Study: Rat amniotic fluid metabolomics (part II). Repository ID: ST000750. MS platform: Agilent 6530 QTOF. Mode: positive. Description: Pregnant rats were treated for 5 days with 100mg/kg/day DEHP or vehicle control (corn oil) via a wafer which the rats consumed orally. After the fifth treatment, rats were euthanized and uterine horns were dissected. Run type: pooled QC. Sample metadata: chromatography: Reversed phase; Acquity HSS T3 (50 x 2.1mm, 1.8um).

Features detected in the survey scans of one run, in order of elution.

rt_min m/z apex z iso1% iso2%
14.03 287.130 4.8e3 - - -
14.06 315.133 4.4e3 1 21 -
14.08 689.838 8.4e3 2 48 -
14.08 689.588 5.6e3 2 134 -
14.10 769.068 4.1e3 3 125 -
14.16 241.142 7.7e3 1 16 -
14.16 670.993 6.8e3 3 107 -
14.16 683.642 5.1e3 3 127 -
14.16 512.984 4.6e3 2 74 -
14.16 678.322 4.3e3 3 116 -
14.16 209.116 4.1e3 - - -
14.17 513.234 5.6e3 2 34 -
14.17 755.984 5.1e3 - - -
14.18 755.786 4.9e3 - - -
14.18 756.185 4.7e3 - - -
14.23 367.210 6.1e3 - - -
14.28 287.125 4.8e3 - - -
14.31 197.115 5.0e3 1 16 -
14.33 720.000 5.3e3 - - -
14.33 719.799 4.6e3 1 17 -
14.38 858.396 9.8e3 1 14 -
14.38 858.197 7.5e3 1 26 -
14.39 858.596 8.5e3 - - -
14.39 858.795 5.8e3 - - -
14.41 213.146 6.5e3 - - -
14.43 314.233 1.2e4 1 24 -
14.47 172.977 2.1e4 - - -
14.48 315.135 7.2e3 1 22 -
14.48 143.996 6.3e3 - - -
14.53 761.397 7.0e3 2 81 -
14.53 182.118 5.0e3 - - -
14.55 261.111 1.7e4 1 17 -
14.58 367.210 5.7e3 1 24 -
14.60 632.811 5.6e3 - - -
14.61 830.431 7.2e3 3 138 -
14.61 837.757 4.4e3 3 136 -
14.63 191.165 4.7e3 - - -
14.64 149.023 9.7e3 - - -
14.64 223.100 6.4e3 - - -
14.64 358.260 4.4e3 1 25 -
14.65 191.163 3.9e3 - - -
14.68 192.139 9.8e3 - - -
14.69 315.122 4.8e3 - - -
14.73 321.132 3.9e3 - - -
14.78 194.118 4.4e3 - - -
14.79 221.118 3.9e3 - - -
14.88 367.210 5.3e3 1 22 -
14.90 277.142 4.1e3 1 19 -
14.92 142.967 6.3e3 - - -
14.97 209.117 5.0e3 - - -
14.97 790.684 4.6e3 2 62 -
15.01 245.079 2.1e4 1 16 -
15.13 657.684 4.8e3 3 106 -
15.14 315.121 4.6e3 - - -
15.17 490.208 4.1e3 1 34 -
15.20 301.076 5.1e3 - - -
15.20 268.155 4.3e3 - - -
15.21 273.110 2.9e4 1 15 -
15.21 367.210 1.2e4 1 23 -
15.21 233.118 7.5e3 1 18 -
15.27 180.136 1.8e4 1 11 -
15.27 158.154 1.7e4 1 13 -
15.31 357.205 5.4e3 1 23 -
15.34 254.177 9.5e3 - - -
15.34 328.249 9.0e3 1 26 -
15.34 219.139 5.2e3 - - -
15.36 271.206 1.2e4 1 22 -
15.36 480.174 8.6e3 1 28 12
15.37 367.210 2.4e4 1 19 6
15.37 489.174 2.1e4 1 28 11
15.37 448.147 5.2e3 - - -
15.38 413.138 9.5e3 1 25 -
15.40 345.138 2.8e4 1 21 35
15.41 695.362 4.6e3 - - -
15.42 315.123 5.0e3 1 23 -
15.42 695.164 4.3e3 - - -
15.45 317.137 1.6e4 1 18 -
15.54 821.434 9.4e3 2 90 -
15.54 265.177 4.0e3 1 18 -
15.57 168.984 4.2e3 - - -
15.64 374.024 9.7e3 1 20 12
15.66 143.995 5.9e3 - - -
15.68 315.123 1.3e4 1 19 -
15.69 247.130 5.7e3 1 21 -
15.72 138.550 2.1e4 1 4 -
15.72 325.061 9.3e3 - - -
15.72 118.035 6.6e3 - - -
15.72 320.082 6.6e3 1 18 -
15.72 317.136 5.6e3 - - -
15.72 279.057 5.5e3 - - -
15.72 260.082 4.4e3 2 29 -
15.73 160.545 1.7e4 2 19 -
15.73 181.084 1.6e4 1 10 -
15.73 241.111 5.3e3 - - -
15.75 509.150 4.4e3 1 35 -
15.78 315.055 2.5e4 1 21 -
15.78 326.050 6.4e3 - - -
15.78 357.068 5.3e3 1 20 -
15.78 269.052 4.8e3 1 21 -
15.78 274.184 4.2e3 1 29 -
15.79 135.029 2.5e4 - - -
15.79 310.076 2.2e4 1 20 -
15.79 231.102 2.1e4 1 16 3
15.79 499.144 2.0e4 1 31 8
15.79 253.085 1.6e4 1 18 -
15.79 230.094 1.3e4 - - -
15.79 250.076 1.3e4 2 32 -
15.79 185.097 1.1e4 1 17 -
15.79 367.075 6.6e3 1 26 -
15.79 342.102 6.5e3 - - -
15.79 275.067 5.6e3 - - -
15.79 729.238 4.2e3 1 43 -
15.79 369.080 4.0e3 - - -
15.79 351.103 1.5e4 1 26 5
15.80 315.118 2.0e4 1 20 -
15.85 266.173 2.8e4 1 18 -
15.85 244.191 1.4e4 1 20 -
15.85 226.180 1.1e4 1 17 -
15.85 327.054 4.5e3 - - -
15.87 194.112 9.8e3 - - -
15.87 371.241 6.5e3 - - -
15.87 829.679 4.6e3 2 68 -
15.87 663.944 3.9e3 - - -
15.88 317.137 4.1e3 - - -
15.88 829.927 4.0e3 - - -
15.89 664.142 4.2e3 - - -
15.89 245.116 1.0e4 - - -
15.89 223.134 4.9e3 - - -
15.98 186.988 4.0e3 - - -
15.99 247.131 4.6e3 - - -
16.02 96.962 4.5e3 - - -
16.03 167.013 2.6e4 - - -
16.05 274.185 4.9e3 - - -
16.12 246.081 7.4e3 1 17 -
16.12 121.100 6.5e3 1 14 -
16.16 250.178 2.4e4 1 18 3
16.17 228.196 1.5e4 1 20 -
16.19 249.113 2.3e4 1 17 -
16.19 149.023 2.3e4 1 9 -
16.19 144.018 1.4e4 - - -
16.19 328.087 8.4e3 1 25 -
16.19 114.503 7.1e3 - - -
16.19 123.508 6.9e3 - - -
16.20 135.017 5.6e3 - - -
16.20 183.083 4.3e3 1 12 -
16.22 344.243 4.7e3 - - -
16.26 777.693 1.3e4 1 17 -
16.26 317.136 6.7e3 - - -
16.26 351.214 4.0e3 - - -
16.28 194.114 7.5e3 1 13 -
16.28 371.240 4.0e3 1 19 -
16.29 168.984 4.5e3 - - -
16.35 437.151 5.9e3 1 24 36
16.35 273.102 3.9e3 - - -
16.39 330.264 5.8e3 1 25 -
16.40 121.100 6.2e3 - - -
16.41 167.106 5.3e3 - - -
16.41 246.081 4.7e3 1 22 -
16.44 327.217 1.1e4 1 22 -
16.44 183.086 9.7e3 2 20 -
16.44 365.166 8.4e3 1 21 -
16.44 344.244 7.1e3 1 23 -
16.44 162.063 3.9e3 2 31 -
16.45 309.207 7.7e3 1 24 -
16.46 182.985 9.6e3 - - -
16.46 291.195 5.0e3 1 27 -
16.49 409.163 9.0e3 1 28 8
16.53 289.177 5.3e3 1 21 -
16.53 277.145 4.1e3 - - -
16.55 317.137 8.2e3 1 24 -
16.56 253.147 4.2e3 - - -
16.57 253.142 4.2e3 - - -
16.58 224.096 7.5e3 - - -
16.59 183.085 8.7e3 2 22 -
16.59 327.217 1.3e4 1 20 6
16.59 365.166 6.7e3 1 22 -
16.59 309.206 4.9e3 - - -
16.60 291.195 7.5e3 1 26 -
16.61 342.264 7.6e3 1 26 -
16.61 265.141 6.4e3 - - -
16.61 194.118 5.6e3 - - -
16.63 265.145 5.5e3 1 20 -
16.69 113.964 4.7e3 - - -
16.69 343.153 4.0e3 - - -
16.71 132.003 5.1e3 - - -
16.78 342.265 2.0e4 1 23 -
16.78 343.265 5.0e3 - - -
16.79 743.384 4.7e3 2 90 -
16.79 754.372 4.4e3 2 73 -
16.89 245.151 4.9e3 - - -
16.94 348.991 4.1e3 1 18 107
17.00 186.988 4.0e3 - - -
17.04 274.275 1.5e4 1 20 -
17.04 273.111 1.0e4 1 18 -
17.06 123.004 5.3e3 - - -
17.10 342.265 5.1e3 - - -
17.11 276.199 5.0e3 - - -
17.12 97.970 5.5e3 - - -
17.12 249.112 5.2e3 - - -
17.24 491.190 8.6e3 - - -
17.24 482.189 4.4e3 1 33 -
17.27 370.088 5.0e3 1 20 37
17.29 271.167 5.3e3 1 21 -
17.29 342.266 4.7e3 - - -
17.30 300.200 1.3e4 1 22 9
17.31 195.584 6.6e3 - - -
17.32 311.189 1.9e4 1 21 -
17.32 230.248 7.4e3 1 18 -
17.37 195.103 9.3e3 - - -
17.39 158.053 4.5e3 2 16 -
17.41 283.242 4.5e3 1 25 -
17.44 153.573 8.8e3 2 20 -
17.44 249.148 7.4e3 1 15 -
17.45 227.164 4.5e3 - - -
17.46 290.269 1.1e4 1 20 -
17.47 186.986 4.6e3 - - -
17.55 172.170 2.0e4 1 12 -
17.55 331.249 1.9e4 1 22 -
17.55 185.102 1.7e4 2 21 -
17.55 295.227 1.4e4 1 23 -
17.55 205.615 1.0e4 2 30 -
17.55 194.149 7.2e3 - - -
17.55 369.200 7.1e3 1 23 -
17.55 313.237 4.1e3 - - -
17.59 335.222 4.1e3 - - -
17.64 458.217 2.1e4 1 29 6
17.64 436.235 2.0e4 1 29 6
17.64 237.595 8.4e3 2 37 -
17.65 277.107 4.2e3 - - -
17.69 317.174 5.4e3 1 19 -
17.69 273.185 5.1e3 1 24 24
17.70 289.142 6.0e3 1 21 -
17.71 331.248 2.7e4 1 22 -
17.71 205.615 1.3e4 2 28 -
17.72 185.102 1.5e4 2 21 -
17.72 230.248 1.1e4 1 17 -
17.72 369.199 8.4e3 - - -
17.72 313.237 5.6e3 1 21 -
17.79 432.312 1.6e4 1 27 7
17.79 414.301 1.2e4 1 31 -
17.79 488.271 9.0e3 1 34 8
17.80 472.304 7.4e3 1 30 8
17.81 929.177 4.5e3 - - -
17.82 812.917 6.5e3 - - -
17.82 928.902 6.1e3 - - -
17.82 929.051 6.0e3 - - -
17.82 813.046 5.8e3 - - -
17.83 593.263 3.0e4 1 40 11
17.83 813.038 5.3e3 - - -
17.84 928.766 5.9e3 - - -
17.84 813.165 4.7e3 - - -
17.84 929.192 4.5e3 - - -
17.84 928.625 4.2e3 1 33 -
17.85 812.794 5.2e3 2 62 -
17.85 928.912 5.7e3 - - -
17.89 519.329 7.0e3 1 32 -
17.89 409.258 4.1e3 1 22 -
17.91 356.280 1.1e4 1 26 -
17.99 301.135 4.2e3 1 21 -
18.05 143.052 5.5e3 - - -
18.06 369.199 7.5e3 1 23 -
18.06 295.225 4.3e3 1 28 -
18.07 353.231 3.0e4 1 21 6
18.07 185.103 1.1e4 2 22 -
18.07 331.249 1.1e4 1 23 -
18.11 409.237 4.0e3 1 34 -
18.12 387.252 5.3e3 1 25 -
18.12 140.994 4.1e3 - - -
18.17 239.162 2.0e4 1 14 3
18.19 651.220 1.4e4 1 39 11
18.19 315.123 1.3e4 1 19 -
18.19 399.076 8.3e3 1 21 -
18.20 197.553 1.6e4 2 31 -
18.20 177.039 9.5e3 2 18 -
18.30 143.994 7.6e3 - - -
18.32 357.205 6.9e3 - - -
18.36 195.138 1.1e4 1 16 -
18.36 233.088 6.3e3 1 17 -
18.37 273.112 6.6e3 - - -
18.37 233.086 5.7e3 1 19 -
18.37 117.046 4.8e3 - - -
18.38 633.256 1.9e4 1 41 11
18.39 238.112 1.1e4 1 19 -
18.39 285.105 5.3e3 - - -
18.40 353.231 4.0e3 - - -
18.40 750.416 5.6e3 2 66 -
18.40 750.167 3.9e3 2 141 -
18.44 453.169 4.0e3 1 28 -
18.45 432.238 5.2e3 1 33 -
18.45 140.994 4.1e3 - - -
18.45 415.212 1.3e4 1 26 9
18.45 227.085 4.3e3 2 24 -
18.48 140.991 4.5e3 - - -
18.50 306.110 4.1e3 1 24 -
18.55 456.332 9.2e3 1 28 9
18.56 407.242 6.0e3 1 23 -
18.59 140.994 4.3e3 - - -
18.60 250.112 4.9e3 - - -
18.62 333.204 2.0e4 1 23 -
18.67 167.013 3.0e4 - - -
18.68 375.215 1.2e4 1 24 -
18.69 645.290 7.8e3 1 40 14
18.69 583.756 7.3e3 - - -
18.69 523.288 5.2e3 1 28 11
18.69 582.248 5.1e3 - - -
18.69 613.267 4.7e3 1 50 19
18.69 304.300 3.9e3 1 30 -
18.70 296.221 1.0e4 1 25 -
18.71 448.306 7.8e3 1 29 -
18.72 353.092 1.1e4 - - -
18.72 307.089 7.3e3 - - -
18.72 269.140 6.3e3 1 22 -
18.72 132.051 4.1e3 - - -
18.73 174.560 2.9e4 2 20 -
18.73 152.565 2.1e4 2 19 -
18.73 195.075 1.1e4 2 26 -
18.73 209.118 1.1e4 1 15 -
18.73 348.113 9.9e3 1 22 -
18.74 288.116 6.9e3 - - -
18.74 354.084 5.1e3 - - -
18.74 529.207 4.1e3 1 31 -
18.75 155.143 5.5e3 1 15 -
18.75 215.164 5.0e3 1 16 -
18.76 237.147 2.4e4 1 15 6
18.76 358.296 1.0e4 1 24 -
18.79 167.022 3.0e4 - - -
18.80 149.023 1.6e4 1 14 -
18.80 114.503 4.8e3 - - -
18.80 370.294 6.4e3 1 25 -
18.80 344.119 6.1e3 - - -
18.84 295.226 8.1e3 - - -
18.85 185.102 2.2e4 2 20 -
18.85 313.237 8.0e3 1 22 -
18.85 331.248 2.9e4 1 22 -
18.85 369.198 1.4e4 1 23 -
18.85 375.214 1.2e4 1 24 -
18.85 153.591 6.0e3 2 23 -
18.86 191.179 1.5e4 1 20 -
18.86 209.190 1.4e4 1 16 -
18.86 223.205 1.3e4 1 16 -
18.86 311.154 1.3e4 - - -
18.86 144.585 1.2e4 - - -
18.86 135.117 7.9e3 1 17 -
18.86 153.127 6.1e3 - - -
18.89 236.145 4.4e3 2 31 -
18.90 345.115 8.3e3 1 25 45
18.90 123.046 8.2e3 - - -
18.90 287.120 8.0e3 - - -
18.90 277.113 4.1e3 - - -
18.90 164.073 4.0e3 2 22 -
18.91 291.092 2.4e4 1 17 -
18.91 327.140 1.9e4 1 19 -
18.91 451.217 1.8e4 1 31 8
18.91 226.112 1.2e4 2 28 -
18.91 318.139 1.2e4 - - -
18.91 144.061 1.1e4 - - -
18.91 230.049 1.1e4 1 14 -
18.91 333.104 1.0e4 1 24 8
18.91 245.086 9.0e3 1 12 -
18.91 57.071 7.4e3 - - -
18.91 343.112 6.2e3 1 23 -
18.91 251.108 5.9e3 - - -
18.91 302.085 5.1e3 - - -
18.91 189.022 4.9e3 - - -
18.92 335.222 1.1e4 1 23 -
18.93 399.215 4.3e3 - - -
18.94 255.136 2.3e4 1 19 -
18.94 357.204 1.3e4 1 25 -
18.94 519.329 1.2e4 1 36 -
18.94 233.153 8.8e3 1 23 17
18.94 479.337 7.1e3 1 30 -
18.94 581.301 5.1e3 1 39 -
18.95 355.701 4.9e3 2 55 -
18.95 359.222 7.6e3 1 22 -
18.96 466.317 3.0e4 1 31 6
18.96 488.299 1.5e4 1 32 7
18.96 430.296 6.7e3 1 30 -
18.96 265.179 5.1e3 - - -
18.97 252.636 2.7e4 2 33 -
18.97 448.306 1.6e4 1 31 11
18.97 504.264 8.1e3 1 25 -
18.97 328.230 5.8e3 - - -
19.00 389.230 4.4e3 1 25 -
19.01 512.335 4.7e3 - - -
19.02 409.177 1.7e4 1 23 -
19.02 387.198 4.2e3 1 27 -
19.05 394.296 5.7e3 1 31 -
19.05 140.993 4.6e3 - - -
19.07 343.296 8.9e3 1 22 -
19.07 365.277 6.3e3 1 26 -
19.08 257.227 4.4e3 - - -
19.08 97.971 4.2e3 - - -
19.09 535.290 5.7e3 1 30 -
19.11 191.180 1.6e4 1 16 -
19.11 209.190 1.5e4 1 17 -
19.11 153.591 6.4e3 2 30 -
19.11 153.127 5.9e3 1 19 11
19.12 144.586 1.4e4 1 5 4
19.12 311.155 1.3e4 1 21 -
19.12 223.206 1.3e4 1 15 -
